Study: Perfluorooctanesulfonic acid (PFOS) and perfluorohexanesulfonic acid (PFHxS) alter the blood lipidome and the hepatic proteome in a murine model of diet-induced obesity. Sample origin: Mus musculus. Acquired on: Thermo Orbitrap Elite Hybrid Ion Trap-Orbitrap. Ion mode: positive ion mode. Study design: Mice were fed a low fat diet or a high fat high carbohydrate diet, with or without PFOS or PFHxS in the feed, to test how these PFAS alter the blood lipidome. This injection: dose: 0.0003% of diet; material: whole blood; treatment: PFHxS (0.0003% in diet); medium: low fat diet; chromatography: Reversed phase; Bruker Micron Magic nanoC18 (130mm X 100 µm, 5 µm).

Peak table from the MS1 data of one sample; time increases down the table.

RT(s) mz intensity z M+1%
748 449.120 6.4e2 - -
754 465.143 1.1e3 - -
754 363.070 6.5e2 - -
761 355.010 6.1e2 - -
764 418.033 8.4e2 - -
777 394.301 8.9e2 - -
777 475.003 8.5e2 - -
777 395.062 6.5e2 - -
777 653.142 6.2e2 - -
778 539.161 2.9e3 - -
779 414.270 2.2e3 - -
782 449.121 7.3e2 - -
783 425.287 1.6e3 1 22
783 352.011 1.2e3 - -
783 425.215 6.8e2 - -
785 354.013 8.9e2 - -
785 544.118 6.2e2 - -
786 617.137 7.7e2 - -
788 686.199 2.1e3 - -
789 581.102 2.0e3 - -
791 353.013 1.4e3 - -
794 443.141 7.6e2 - -
794 469.329 6.3e2 - -
797 350.987 1.0e3 - -
797 529.073 6.2e2 - -
798 596.132 1.4e3 - -
798 540.159 1.1e3 - -
798 469.081 8.0e2 - -
798 815.214 6.3e2 - -
802 395.081 6.1e2 - -
804 521.118 8.1e2 - -
807 376.259 7.6e2 - -
807 730.827 6.2e2 - -
808 430.888 6.4e3 - -
808 432.885 4.3e3 1 11
808 428.891 2.9e3 - -
808 452.870 2.4e3 - -
808 454.867 1.4e3 - -
808 369.122 7.9e2 - -
809 492.052 6.2e2 - -
815 760.822 6.7e2 - -
821 709.825 7.5e2 - -
823 360.032 8.1e2 - -
827 1059.791 6.2e2 - -
836 582.103 6.8e2 - -
837 1008.793 6.9e2 - -
842 456.864 7.6e2 - -
843 430.888 5.1e3 1 10
843 428.891 2.5e3 - -
843 434.882 1.9e3 - -
843 452.870 1.8e3 - -
843 454.867 1.1e3 - -
843 450.873 9.8e2 - -
848 469.106 7.4e2 - -
849 369.129 1.7e3 - -
855 1104.771 7.3e2 - -
861 357.073 1.1e3 - -
865 430.888 4.9e3 1 10
865 452.870 1.8e3 - -
865 616.140 1.0e3 - -
865 456.864 8.8e2 - -
865 521.118 6.5e2 - -
869 476.199 6.0e2 - -
870 709.825 7.0e2 - -
870 572.845 6.7e2 - -
870 537.859 6.4e2 - -
878 614.179 8.4e2 - -
878 654.068 7.8e2 - -
878 353.057 6.1e2 - -
880 656.071 7.1e2 - -
881 407.096 9.3e2 - -
881 395.062 6.6e2 - -
883 393.297 4.1e3 1 23
883 371.316 1.6e3 - -
884 655.069 8.6e2 - -
884 360.032 6.1e2 - -
893 392.288 7.8e2 - -
894 760.822 7.2e2 - -
903 600.868 7.3e2 - -
903 1110.788 6.5e2 - -
903 566.828 6.3e2 - -
917 419.316 6.9e2 - -
917 360.032 6.9e2 - -
919 434.882 1.3e3 - -
919 469.106 7.3e2 - -
919 670.174 7.2e2 - -
928 743.193 6.9e2 - -
931 653.143 6.1e2 - -
934 657.822 6.6e2 - -
938 413.155 9.7e2 - -
942 1002.777 6.4e2 - -
944 839.783 6.5e2 - -
952 1110.788 1.1e3 - -
956 454.867 8.8e2 - -
960 896.797 7.4e2 - -
960 689.158 6.3e2 - -
964 485.359 7.6e2 - -
978 1195.766 8.4e2 - -
982 392.288 8.6e2 - -
982 394.301 8.3e2 - -
